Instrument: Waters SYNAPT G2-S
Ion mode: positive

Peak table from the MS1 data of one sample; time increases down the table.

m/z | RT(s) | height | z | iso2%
130.959 | 415 | 3.0e2 | - | -
97.984 | 415 | 2.2e2 | - | -
145.028 | 415 | 2.2e2 | - | -
302.077 | 415 | 1.5e2 | - | -
167.911 | 415 | 1.3e2 | - | -
92.959 | 415 | 1.1e2 | - | -
393.213 | 415 | 7.7e1 | - | -
183.108 | 415 | 3.3e2 | - | -
301.077 | 415 | 2.3e2 | - | -
138.983 | 415 | 2.0e2 | - | -
312.330 | 415 | 1.4e2 | - | -
147.074 | 415 | 8.2e1 | - | -
140.063 | 416 | 3.2e2 | - | -
261.126 | 416 | 1.9e2 | - | -
138.964 | 416 | 1.8e2 | - | -
504.349 | 416 | 1.6e2 | - | -
139.068 | 416 | 9.9e1 | - | -
156.036 | 417 | 3.6e2 | - | -
104.003 | 417 | 2.9e2 | - | -
117.927 | 417 | 1.3e2 | - | -
156.956 | 417 | 1.3e2 | - | -
115.957 | 417 | 1.2e2 | - | -
98.963 | 417 | 1.1e2 | - | -
134.936 | 417 | 1.1e2 | - | -
245.133 | 418 | 3.6e2 | - | -
497.247 | 418 | 3.6e2 | - | -
172.971 | 418 | 2.6e2 | - | -
170.090 | 418 | 2.6e2 | - | -
177.120 | 418 | 2.5e2 | - | -
429.246 | 418 | 2.2e2 | - | -
179.059 | 418 | 1.5e2 | - | -
172.106 | 418 | 1.2e2 | - | -
156.074 | 418 | 1.1e2 | - | -
142.959 | 419 | 3.4e2 | - | -
172.128 | 419 | 1.4e2 | - | -
191.928 | 419 | 7.3e1 | - | -
190.928 | 420 | 4.3e2 | - | -
481.265 | 420 | 2.8e2 | 1 | -
135.073 | 420 | 1.5e2 | - | -
148.032 | 420 | 1.0e2 | - | -
